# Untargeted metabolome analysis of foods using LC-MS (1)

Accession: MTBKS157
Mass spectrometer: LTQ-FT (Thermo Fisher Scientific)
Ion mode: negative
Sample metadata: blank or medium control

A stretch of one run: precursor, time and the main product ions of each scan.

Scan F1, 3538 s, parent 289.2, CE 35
227.0|4
244.9|4
253.7|2
261.2|2
271.3|100

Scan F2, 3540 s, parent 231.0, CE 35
93.0|10
100.9|16
115.0|6
132.1|5
154.9|4
161.1|4
166.0|4
169.1|17
170.4|6
171.1|37
185.0|21
186.8|39
195.1|11
203.1|14
211.1|5
213.1|100
215.1|21
216.2|7

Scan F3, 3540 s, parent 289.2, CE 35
245.2|3
253.1|3
271.2|100
273.2|5

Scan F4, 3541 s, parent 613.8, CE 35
313.5|18
384.9|26
387.3|15
413.9|29
435.3|25
524.8|27
529.0|33
544.8|16
567.5|100
568.3|52
578.0|26
580.8|69
584.3|90
591.6|32
595.1|46
595.9|27
597.6|19
603.9|40

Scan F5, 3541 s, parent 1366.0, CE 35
1299.6|100

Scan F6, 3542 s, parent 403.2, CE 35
145.0|11
172.9|13
261.0|16
275.2|16
287.1|15
299.5|13
307.0|25
311.0|20
339.3|28
345.1|14
356.9|20
357.5|23
360.1|20
367.3|28
374.2|16
374.9|23
375.6|8
385.3|100

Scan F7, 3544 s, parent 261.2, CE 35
217.0|2
243.1|100
245.3|3

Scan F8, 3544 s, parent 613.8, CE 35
297.3|53
439.3|59
440.2|26
498.6|23
515.0|29
517.0|44
529.2|28
530.2|51
554.2|31
559.2|29
567.2|100
568.1|25
569.0|44
570.6|24
593.4|42
595.0|98
595.7|59
596.8|22

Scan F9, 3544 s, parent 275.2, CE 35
257.2|100

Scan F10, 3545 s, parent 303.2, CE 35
257.1|2
259.1|2
267.3|10
285.2|100

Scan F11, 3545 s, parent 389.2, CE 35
189.2|7
194.1|8
245.0|10
275.1|18
293.0|23
299.1|7
301.4|11
302.9|7
307.1|6
317.0|12
330.4|9
343.2|63
345.2|15
353.2|36
354.2|7
362.4|7
370.3|10
371.3|100

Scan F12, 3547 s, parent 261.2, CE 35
217.1|2
243.2|100

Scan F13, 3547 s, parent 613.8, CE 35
357.0|19
364.2|27
393.3|22
415.3|31
476.9|17
478.2|20
517.3|79
523.4|41
551.0|49
567.0|100
568.1|17
572.5|40
577.1|27
578.1|25
584.3|18
595.3|45
597.2|42
599.1|21

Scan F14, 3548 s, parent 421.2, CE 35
177.8|14
215.2|12
299.1|14
305.8|27
307.1|12
331.9|20
333.3|18
339.3|39
341.5|21
344.8|21
357.4|62
361.8|12
375.1|76
376.1|14
386.6|30
394.8|25
403.0|100
405.0|27

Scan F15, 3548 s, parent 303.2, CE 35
241.3|2
259.0|2
267.2|19
269.3|3
285.3|100
287.5|2

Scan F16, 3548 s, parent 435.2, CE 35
191.3|5
233.9|14
286.8|8
300.2|4
319.1|4
341.4|6
347.1|6
352.1|10
361.1|12
374.0|7
375.2|6
377.5|10
389.1|100
391.0|61
392.1|6
399.3|7
417.3|65
418.1|27

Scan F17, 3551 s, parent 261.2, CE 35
243.1|100

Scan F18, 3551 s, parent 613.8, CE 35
190.2|22
502.9|26
510.0|34
517.2|32
518.2|44
545.4|39
551.2|30
554.1|21
565.5|21
566.9|88
568.2|21
569.9|48
578.2|18
591.2|69
594.7|62
596.1|100
598.2|20
599.1|25

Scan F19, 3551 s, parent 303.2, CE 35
259.1|4
267.1|12
269.3|2
285.2|100

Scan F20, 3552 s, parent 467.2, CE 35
283.1|32
304.9|8
321.1|13
328.8|17
331.4|18
339.1|31
371.3|12
398.9|13
421.4|9
423.2|49
427.9|9
431.0|17
432.2|26
437.2|12
449.3|100
450.1|15
451.8|15
467.0|18

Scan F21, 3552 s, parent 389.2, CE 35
126.9|7
173.1|9
191.1|11
251.2|11
271.3|16
275.2|24
289.1|20
293.1|41
301.1|16
327.4|20
331.2|8
343.0|37
345.1|24
346.2|8
353.2|29
370.2|51
371.3|100
380.0|20

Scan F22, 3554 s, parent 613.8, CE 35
181.1|17
261.9|27
497.6|24
518.4|22
519.4|14
549.7|39
557.7|21
566.6|18
570.6|44
573.1|54
575.7|41
577.9|23
583.1|15
586.2|21
595.2|100
596.0|14
604.8|61
605.4|24

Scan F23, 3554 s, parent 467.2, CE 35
234.8|17
254.8|7
321.0|10
329.1|7
409.0|6
420.7|35
421.7|16
422.9|6
424.1|10
429.1|12
430.3|12
431.0|26
441.1|6
447.3|9
449.1|100
455.0|14
457.4|6
458.5|25

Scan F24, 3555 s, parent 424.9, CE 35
210.9|6
263.9|16
281.3|7
299.3|5
313.1|43
335.5|5
341.8|5
350.9|17
354.0|26
357.0|39
364.5|5
378.4|29
379.1|46
381.2|100
392.8|6
406.3|17
407.2|55
415.8|27

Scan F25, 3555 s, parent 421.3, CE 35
214.9|15
223.2|9
247.2|10
291.3|13
325.4|10
339.2|17
353.3|27
357.5|15
359.3|14
361.3|26
375.2|100
376.8|22
384.5|23
385.2|9
399.3|12
403.3|89
404.1|14
412.0|16

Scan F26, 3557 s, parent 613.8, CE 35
339.3|41
507.2|27
517.2|67
523.1|22
524.5|42
529.1|61
550.6|41
554.5|45
555.9|26
567.0|100
567.8|56
570.1|38
578.1|84
583.3|45
591.0|44
595.2|40
596.4|27
603.8|24

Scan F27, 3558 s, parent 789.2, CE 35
462.3|24
642.7|13
725.2|39
742.9|28
753.3|15
761.8|15
765.7|22
771.0|100

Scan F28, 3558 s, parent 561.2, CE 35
261.2|23
357.0|45
369.1|25
376.3|36
447.0|50
465.2|20
489.4|32
493.4|31
496.4|46
499.1|23
501.0|22
514.6|26
517.8|31
524.6|29
542.6|100
543.3|94
543.9|74
547.8|21

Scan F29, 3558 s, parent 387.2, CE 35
245.1|6
290.8|10
292.4|7
299.1|9
301.1|4
307.1|5
315.4|4
324.5|5
326.1|8
329.2|9
341.1|37
342.4|25
343.2|17
351.4|28
367.0|6
368.3|11
369.1|100
371.2|14

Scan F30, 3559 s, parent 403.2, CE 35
217.1|10
289.2|18
303.2|20
306.7|20
311.1|15
321.2|11
335.2|20
357.2|100
359.4|37
361.5|16
367.2|18
368.2|11
383.4|48
384.7|45
385.4|62
386.2|19
393.1|14
403.3|12

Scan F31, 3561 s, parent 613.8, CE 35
193.2|20
310.4|20
353.2|20
383.4|13
413.2|21
443.4|36
456.2|77
512.1|13
517.2|18
540.2|76
545.1|20
556.1|21
557.9|13
567.5|100
568.2|12
569.7|20
579.6|11
595.4|98

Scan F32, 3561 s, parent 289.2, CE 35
245.1|4
271.2|100
273.3|2

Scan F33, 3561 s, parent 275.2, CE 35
207.1|2
230.9|6
257.2|100
259.2|7

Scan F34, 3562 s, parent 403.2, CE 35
182.1|7
197.1|12
249.1|10
275.2|10
306.9|7
315.4|23
331.4|11
342.9|14
343.7|11
353.5|9
357.0|100
359.5|29
365.2|14
367.6|20
374.9|7
385.2|87
387.2|7
394.8|18

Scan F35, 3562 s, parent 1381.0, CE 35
1331.2|100

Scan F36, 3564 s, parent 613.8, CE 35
178.8|13
343.1|10
366.3|24
375.7|12
398.3|16
425.2|26
486.0|11
534.5|10
567.4|100
568.3|30
569.5|54
575.3|15
577.2|12
578.8|17
590.9|13
595.2|28
596.2|61
604.9|76

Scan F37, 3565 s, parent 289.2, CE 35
227.2|4
270.7|6
271.3|100
273.3|2

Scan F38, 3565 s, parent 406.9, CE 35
293.0|23
310.9|100
319.4|2
321.0|2
337.0|3
360.4|4
361.2|4
363.0|2
384.7|5
389.1|56
390.9|2
392.1|2

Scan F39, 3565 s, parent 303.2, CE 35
241.2|2
267.2|18
285.2|100
287.3|3

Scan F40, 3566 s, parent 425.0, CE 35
177.2|19
257.1|9
274.3|11
277.2|9
290.2|8
338.1|29
344.4|15
353.0|23
354.1|22
357.1|11
358.3|8
366.4|35
378.9|16
381.2|100
387.2|14
389.5|27
397.8|13
407.1|56

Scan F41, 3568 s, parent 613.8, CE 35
248.3|13
301.1|6
448.8|7
499.1|20
503.4|7
506.7|14
514.4|11
518.2|22
566.6|14
567.6|25
569.9|12
570.8|13
575.7|9
578.1|12
586.6|7
595.2|17
596.1|100
613.6|9

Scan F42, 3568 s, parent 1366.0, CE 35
704.5|100
1206.1|91
1248.8|30
1309.8|44

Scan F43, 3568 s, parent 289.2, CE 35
245.1|3
271.3|100
273.2|3

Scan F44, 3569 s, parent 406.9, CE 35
293.1|33
311.0|100
349.3|5
360.1|10
361.2|5
363.1|13
370.2|3
378.2|5
389.1|66

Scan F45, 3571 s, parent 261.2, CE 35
243.2|100

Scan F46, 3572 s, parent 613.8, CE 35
312.0|27
328.3|35
366.2|35
417.2|39
440.5|23
517.1|60
517.8|31
555.5|58
557.4|100
567.0|75
567.7|25
568.3|30
570.2|47
581.1|44
590.7|51
595.0|78
604.6|77
610.0|35

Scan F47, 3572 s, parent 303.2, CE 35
241.0|3
257.0|2
259.1|4
267.2|10
285.2|100
287.3|3

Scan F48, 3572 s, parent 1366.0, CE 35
1300.6|100

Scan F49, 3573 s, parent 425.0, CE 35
207.9|7
233.0|9
267.0|22
296.2|5
307.0|22
313.4|7
337.1|14
357.2|15
379.2|91
379.9|6
381.6|26
386.2|9
387.3|23
389.0|30
397.5|29
406.2|6
407.5|100
416.0|36

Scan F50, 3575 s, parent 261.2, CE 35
243.2|100

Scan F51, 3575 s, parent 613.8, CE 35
358.8|21
386.2|23
437.1|31
455.4|39
488.2|30
497.3|38
517.4|22
526.3|19
558.0|30
567.6|39
570.0|29
576.0|73
577.6|100
586.5|47
591.8|34
595.3|71
596.2|23
604.4|22

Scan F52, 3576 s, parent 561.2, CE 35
288.3|24
302.2|14
323.8|18
351.2|19
399.4|27
412.8|14
481.4|15
493.3|39
501.3|30
503.4|22
514.0|33
515.0|96
517.6|15
525.5|33
533.4|16
534.8|15
543.2|100
551.1|14

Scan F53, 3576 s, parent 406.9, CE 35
181.1|2
207.5|2
293.1|9
309.8|2
311.0|100
319.0|4
348.8|3
361.4|2
362.8|6
364.3|3
389.1|53
397.5|2

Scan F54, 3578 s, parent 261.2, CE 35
215.0|2
243.2|100
245.2|3

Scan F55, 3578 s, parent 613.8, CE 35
283.1|15
439.2|37
441.6|52
513.5|55
517.1|14
518.3|18
530.4|58
544.1|12
567.6|100
568.3|29
570.3|14
575.8|43
577.9|17
593.0|14
595.6|74
596.7|21
604.8|33
613.8|40

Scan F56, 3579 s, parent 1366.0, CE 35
1006.3|100
1309.5|80

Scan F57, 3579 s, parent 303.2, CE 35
241.3|5
259.2|5
267.2|7
269.0|2
285.2|100

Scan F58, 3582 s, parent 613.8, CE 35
259.0|16
302.1|16
369.1|9
441.7|23
500.5|15
508.4|17
512.8|23
518.1|14
529.2|34
545.5|35
549.0|9
563.5|17
567.3|100
568.3|27
569.0|95
577.0|18
595.2|34
595.9|76

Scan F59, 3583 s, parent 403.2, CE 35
187.0|8
197.1|24
201.1|13
223.2|19
259.2|18
260.9|10
276.2|9
289.3|17
305.2|10
307.1|41
339.4|19
343.3|11
346.4|14
355.4|9
357.2|100
359.1|51
375.2|27
385.2|85

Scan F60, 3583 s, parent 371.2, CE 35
152.9|3
211.0|3
269.0|2
272.1|3
274.9|3
277.5|4
301.6|2
302.8|7
303.4|4
309.3|5
311.2|3
313.3|5
325.0|11
327.1|9
328.2|3
335.2|5
353.4|100
355.5|7

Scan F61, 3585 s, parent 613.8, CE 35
181.1|29
341.5|60
372.3|24
373.0|52
522.6|55
553.7|74
567.1|56
569.5|43
577.8|54
581.9|36
584.1|27
585.8|24
594.1|23
595.2|34
595.9|100
596.7|45
605.8|58
610.6|23

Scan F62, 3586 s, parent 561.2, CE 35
271.2|13
305.1|10
317.0|13
385.2|15
439.7|25
466.9|14
472.4|21
477.0|24
502.9|17
505.7|54
514.9|22
515.9|65
528.4|23
530.9|12
542.8|100
543.9|18
557.9|11
561.1|13

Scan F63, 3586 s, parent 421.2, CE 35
263.3|13
275.1|15
304.4|11
322.4|14
333.3|13
351.1|11
353.3|11
354.6|29
355.4|12
357.3|62
375.2|55
377.3|27
385.2|77
385.9|30
386.5|14
403.2|100
404.2|10
412.5|12

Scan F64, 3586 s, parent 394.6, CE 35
185.1|25
261.5|35
265.3|21
306.2|32
315.7|44
347.9|21
349.0|53
350.0|43
351.3|49
357.2|30
358.2|51
359.1|21
360.6|33
374.2|28
376.1|63
377.2|100
379.4|55
385.8|38

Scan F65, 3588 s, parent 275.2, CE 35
231.0|8
257.2|100
259.3|4

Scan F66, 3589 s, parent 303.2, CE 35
256.9|4
259.2|2
285.3|100

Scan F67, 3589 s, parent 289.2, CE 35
199.2|2
271.2|100
273.3|3

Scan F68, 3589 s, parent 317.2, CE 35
255.4|3
271.1|5
273.3|3
281.3|9
283.3|4
299.2|100
299.9|4
301.3|2

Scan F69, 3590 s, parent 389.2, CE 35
183.3|12
215.0|11
233.1|19
275.1|15
289.6|16
292.9|62
297.2|15
299.2|12
317.2|13
331.1|28
336.9|12
343.2|33
345.1|36
346.0|15
353.4|52
370.4|17
371.1|100
372.2|47

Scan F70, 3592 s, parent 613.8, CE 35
329.2|44
379.7|16
440.3|31
441.1|16
456.3|22
470.9|16
475.0|29
495.2|50
505.1|17
518.1|15
567.7|56
568.3|30
575.1|14
580.6|25
587.9|29
595.4|100
598.3|14
609.1|24

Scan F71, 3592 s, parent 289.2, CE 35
271.2|100

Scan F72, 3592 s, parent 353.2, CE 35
193.4|3
217.3|4
258.0|4
281.6|7
283.2|3
285.1|5
291.3|4
307.0|15
307.8|4
309.2|10
311.1|10
313.0|3
315.0|7
317.1|3
334.2|7
335.3|100
336.0|4
337.3|26

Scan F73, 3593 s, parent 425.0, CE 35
153.0|32
281.1|25
335.0|23
344.3|21
353.1|39
357.0|39
367.6|24
378.2|94
379.4|81
380.3|100
381.1|63
387.5|27
396.3|26
405.2|29
406.4|42
407.3|69
415.5|58
425.2|41

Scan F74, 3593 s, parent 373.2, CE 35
203.3|4
233.1|4
256.2|5
275.3|8
297.2|4
310.2|4
313.2|4
321.2|8
327.4|17
329.2|4
335.3|4
336.2|4
337.2|11
347.3|4
354.5|7
355.3|100
356.1|9
357.1|4
